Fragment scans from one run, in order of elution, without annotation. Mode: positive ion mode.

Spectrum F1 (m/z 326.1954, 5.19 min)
strong (>30%): 157.122 291.159
medium (5-30%): 139.112 233.117 273.148 326.196
weak (<5%): 97.102 179.034 309.170

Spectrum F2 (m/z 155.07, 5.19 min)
strong (>30%): 95.050 155.070
medium (5-30%): 97.065 113.964 125.060 127.075
weak (<5%): 123.044

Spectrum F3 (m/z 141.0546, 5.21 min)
strong (>30%): 81.034 109.029
medium (5-30%): 95.086 100.076 113.060 141.055
weak (<5%): 111.044

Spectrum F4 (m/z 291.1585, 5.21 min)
strong (>30%): 179.034 233.117 291.159
medium (5-30%): 81.070 97.101 159.080 165.055 179.068 187.112 207.065 227.142 235.097 273.148 273.184
weak (<5%): 95.086 121.101 124.076 166.086 195.065 217.085 221.081

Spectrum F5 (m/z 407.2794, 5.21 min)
strong (>30%): 353.247 371.258 389.270 407.280
medium (5-30%): 81.071 83.086 85.065 93.071 95.086 99.081 103.039 107.086 109.101 121.101 133.101 145.101 147.117 159.116 173.132 175.148 187.149 201.127 201.164 205.158 221.153 241.158 259.168 273.185 277.180 283.170 325.218 329.247 335.236 353.210 371.220 389.228

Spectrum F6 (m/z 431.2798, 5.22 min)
strong (>30%): 95.086 377.246 395.255 413.266 431.278
medium (5-30%): 81.070 83.050 96.007 99.081 103.039 107.086 109.102 120.955 123.117 125.060 131.085 133.100 135.117 147.079 147.116 149.132 157.101 159.117 187.112 215.179 221.152 265.158 268.033 271.205 342.212 360.225 367.263 378.235 395.214 396.247 413.315

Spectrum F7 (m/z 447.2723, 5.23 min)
strong (>30%): 411.252 429.261 447.276
medium (5-30%): 107.086 133.065 365.250 375.233 393.241
weak (<5%): 81.070 85.065 89.060 95.086 99.081 103.040 109.101 119.086 121.102 133.102 135.117 147.117 159.117 161.133 171.117 173.133 175.113 183.042 195.139 197.133 199.096 309.186 347.236 351.233 369.246 383.258 387.258 430.234

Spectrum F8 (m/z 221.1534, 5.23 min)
strong (>30%): 161.132 203.143 221.153
medium (5-30%): 79.055 81.070 91.054 93.071 95.086 105.070 107.086 109.102 119.086 121.101 123.080 133.101 147.080 147.117 151.075 159.117 161.096 163.112 165.091 175.112 175.148 185.132 193.159 203.179
weak (<5%): 97.065 111.081 129.070 135.080 139.075 143.086 145.101 149.096 179.107

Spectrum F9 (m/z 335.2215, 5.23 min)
strong (>30%): 299.200 317.211 335.221
medium (5-30%): 81.070 95.086 119.086 121.101 257.189 271.205 275.200 281.190 289.215 317.174
weak (<5%): 109.101 133.101 145.101 147.117 163.111 171.117 173.132 197.132 201.127 203.143 211.147 215.143 221.153 229.122 233.153 239.179 253.195 255.174 259.169 271.172 289.181 299.166 317.245

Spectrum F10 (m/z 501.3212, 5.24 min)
strong (>30%): 187.148 201.164 249.148 391.299 419.294 437.304 455.315 483.311 501.318
medium (5-30%): 95.086 107.086 109.102 119.086 121.101 133.101 145.101 147.117 159.117 161.132 173.132 175.148 185.132 189.163 191.143 199.148 203.143 205.159 213.163 233.153 245.154 259.168 353.248 393.315 409.312 465.300 466.288

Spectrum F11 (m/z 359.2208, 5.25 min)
strong (>30%): 121.065 207.138 267.174 341.210 359.221
medium (5-30%): 107.086 133.101 135.081 135.117 147.080 159.117 161.133 173.096 189.128 221.153 295.205 305.190 313.217 323.199
weak (<5%): 109.102 147.117 233.154

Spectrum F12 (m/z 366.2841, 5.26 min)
strong (>30%): 157.122 349.259
medium (5-30%): 81.070 99.081 101.096 115.076 117.091 175.132 215.164 233.174

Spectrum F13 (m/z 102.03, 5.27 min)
strong (>30%): 79.018 88.024
medium (5-30%): 97.029

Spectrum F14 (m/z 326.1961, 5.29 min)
strong (>30%): 157.122 291.159 326.198
medium (5-30%): 139.112 179.070 227.047 233.117 233.153 290.217 309.169
weak (<5%): 111.117 308.196 308.230

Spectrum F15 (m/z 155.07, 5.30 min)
strong (>30%): 95.049 155.070
medium (5-30%): 97.065 113.964 125.060 127.075
weak (<5%): 123.044

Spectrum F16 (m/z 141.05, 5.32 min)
strong (>30%): 81.034 109.029
medium (5-30%): 100.076 113.060
weak (<5%): 111.044

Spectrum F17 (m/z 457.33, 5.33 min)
strong (>30%): 163.148 173.132 175.148 187.148 189.164 191.143 201.164 203.180 219.174 247.169 393.315 411.326 439.327 457.330
medium (5-30%): 81.070 95.086 105.070 107.086 109.102 119.086 121.101 133.101 145.101 147.117 149.132 161.132 177.164 185.133 193.159 205.158 207.174 209.152 223.169 375.303 421.310 439.273

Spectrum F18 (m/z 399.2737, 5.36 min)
strong (>30%): 81.070 85.065 99.081 327.231 345.242 363.252 381.263
medium (5-30%): 93.070 95.086 103.039 105.071 107.049 107.086 109.101 119.086 133.101 135.117 147.117 149.096 149.133 161.097 173.133 175.111 177.127 193.122 195.138 247.168 263.201 267.211 279.232 281.227 285.221 299.235 303.231 309.221 317.246

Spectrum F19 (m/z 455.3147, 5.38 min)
strong (>30%): 165.091 437.306 455.317
medium (5-30%): 81.070 95.086 107.086 109.101 119.085 121.101 135.117 147.117 149.096 149.133 159.117 161.132 173.132 177.090 185.133 187.148 191.107 199.148 201.164 203.106 205.122 217.122 231.138 245.153 271.169 391.299 409.309 419.293

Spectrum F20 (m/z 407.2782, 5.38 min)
strong (>30%): 107.085 149.096 353.248 371.219 371.258 389.271 407.280
medium (5-30%): 81.070 85.065 87.044 93.070 95.086 99.081 103.039 119.085 131.086 133.086 133.101 151.112 167.107 171.080 173.132 187.148 193.122 203.143 221.153 257.190 259.169 273.186 287.198 325.212 329.246 335.235 343.263 353.209 389.229

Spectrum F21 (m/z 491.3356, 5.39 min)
strong (>30%): 165.091 455.316 473.327
medium (5-30%): 191.106 203.106 205.122 231.138 437.305
weak (<5%): 95.086 177.091 179.106 217.122 419.296

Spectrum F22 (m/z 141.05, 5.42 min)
strong (>30%): 81.034 109.029
medium (5-30%): 100.076 111.044 113.060

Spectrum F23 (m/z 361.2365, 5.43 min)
strong (>30%): 203.179 315.231 325.215 343.226 361.237
medium (5-30%): 81.070 93.070 95.086 107.086 109.101 119.086 133.102 145.101 147.117 161.132 201.164 241.158 245.189 259.169 287.164 297.220 301.118 301.216 307.204 343.128 343.190
weak (<5%): 121.101 123.117 159.117 199.148 201.127 269.154 283.205 299.235 317.248 325.180

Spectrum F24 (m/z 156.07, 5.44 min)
strong (>30%): 95.050 96.053 156.074
medium (5-30%): 98.068 110.072 126.063 128.079
weak (<5%): 113.055 127.075

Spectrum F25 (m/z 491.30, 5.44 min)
strong (>30%): 165.091 455.316 473.327 491.297
medium (5-30%): 203.106 205.122 437.305
weak (<5%): 191.106 231.138 419.295

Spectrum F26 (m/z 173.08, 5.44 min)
strong (>30%): 81.034 87.045 95.050 97.029 99.044 109.029 113.060 115.039 127.075 141.054 155.070 173.080
medium (5-30%): 75.045 83.013 85.029 85.065 98.037 101.060 111.044 125.060 129.055 131.085 145.101

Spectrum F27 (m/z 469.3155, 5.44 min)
strong (>30%): 95.086 415.284 433.295 451.306
medium (5-30%): 81.070 85.065 93.070 99.081 111.081 113.096 119.086 121.101 133.101 135.117 145.101 159.116 161.132 173.132 175.148 177.127 187.147 195.137 201.164 203.143 219.137 221.153 237.148 239.164 287.200 287.236 303.231 305.211 305.247 379.262 397.273 423.328

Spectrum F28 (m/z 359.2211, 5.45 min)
strong (>30%): 121.065 147.080 173.096 207.138 267.174 295.205 323.200 341.210 359.221
medium (5-30%): 95.086 107.086 109.102 121.101 133.101 135.117 159.080 159.117 161.096 161.132 171.081 175.112 181.122 187.112 189.127 265.159 305.188 313.215

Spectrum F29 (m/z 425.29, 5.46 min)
strong (>30%): 81.070 85.029 99.044 99.081 141.054 143.070 155.070 353.247 371.258 389.269 407.280 425.286
medium (5-30%): 85.065 87.045 95.086 101.060 109.102 111.045 113.060 125.060 127.039 133.086 133.101 135.117 159.065 161.133 195.138 199.096 221.153 237.148 251.180 259.169 261.185 273.186 335.236 343.263

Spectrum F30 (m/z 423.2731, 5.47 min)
strong (>30%): 351.232 369.242 387.252 405.261
medium (5-30%): 81.070 85.065 95.086 99.081 107.086 109.102 119.086 121.102 133.102 135.118 147.117 159.117 161.133 167.107 169.102 173.133 177.128 189.128 193.124 201.164 203.143 219.137 233.154 259.169 271.170 275.201 285.186 310.091 323.239 327.232 333.220 341.247

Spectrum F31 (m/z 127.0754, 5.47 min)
strong (>30%): 95.050 127.075
medium (5-30%): 81.034 81.070 97.065 109.029 109.102
weak (<5%): 85.029 85.065 110.024 112.052

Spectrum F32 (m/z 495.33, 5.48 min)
strong (>30%): 95.086 99.081 379.299 415.318 423.287 441.298 459.309 477.321 495.327
medium (5-30%): 81.071 85.065 87.045 89.060 103.040 109.102 115.076 119.086 121.101 131.086 133.087 139.112 167.106 177.112 185.133 203.143 219.139 221.154 237.148 311.201 313.217 347.221 361.238 397.311 405.278 469.288 477.802

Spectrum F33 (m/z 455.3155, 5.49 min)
strong (>30%): 165.091 187.148 409.310 455.316
medium (5-30%): 81.070 95.086 109.101 119.086 121.101 133.101 147.116 149.132 159.117 161.132 163.148 173.132 175.148 189.163 191.179 199.147 201.164 203.179 217.159 221.153 233.153 391.297 411.326 437.307
weak (<5%): 177.164 229.159 261.184

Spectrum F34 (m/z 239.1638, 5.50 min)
strong (>30%): 95.086 109.101 137.096 203.143 221.153 239.164
medium (5-30%): 81.070 83.086 89.060 93.070 97.065 99.081 105.070 107.086 111.081 115.039 119.086 121.101 123.081 123.117 125.096 127.039 133.086 133.101 135.081 139.075 145.101 147.116 149.132 161.132 175.148 179.143 183.063 185.132 193.159 221.189

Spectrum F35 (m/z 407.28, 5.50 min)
strong (>30%): 99.081 107.086 149.096 353.247 371.259 389.270 407.280
medium (5-30%): 81.070 85.065 93.071 95.086 103.040 105.070 109.102 119.086 121.102 133.101 139.112 145.102 159.117 167.107 173.133 175.112 185.133 187.148 203.144 215.144 221.153 233.154 235.170 259.169 273.185 287.201 329.247 335.236 343.264

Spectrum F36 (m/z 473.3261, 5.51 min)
strong (>30%): 165.091 409.309 437.306 455.319
medium (5-30%): 81.071 89.060 95.086 109.102 119.086 121.101 133.086 133.102 135.117 147.117 149.132 159.117 161.133 163.148 173.132 175.148 185.132 187.148 189.163 191.143 201.164 203.107 203.143 205.122 205.159 231.137 273.221 391.299 411.326 419.297 427.320 473.331

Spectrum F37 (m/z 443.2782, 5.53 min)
strong (>30%): 251.179 269.190 287.200 425.268 443.284
medium (5-30%): 95.086 99.044 103.039 211.096 211.149 389.211 389.259 397.273 407.260
weak (<5%): 81.070 133.101 159.117 231.175 267.174 270.198

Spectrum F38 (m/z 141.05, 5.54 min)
strong (>30%): 81.034 109.029
medium (5-30%): 100.076 113.060
weak (<5%): 111.044

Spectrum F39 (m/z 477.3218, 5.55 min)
strong (>30%): 81.070 95.086 221.153 405.276 423.291 441.299 459.310
medium (5-30%): 85.065 89.060 99.081 101.060 105.070 107.086 109.101 119.086 121.101 131.086 133.087 133.101 135.080 137.060 139.111 149.096 159.117 161.132 165.091 173.132 185.132 189.128 201.126 203.143 219.138 231.174 285.186 329.248 460.284

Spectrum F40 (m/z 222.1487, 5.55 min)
strong (>30%): 176.143 222.148
medium (5-30%): 121.089

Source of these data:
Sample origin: Homo sapiens
Acquired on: Q Exactive
Method: Q Exactive
Material: feces
Data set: AMG SeedGrant
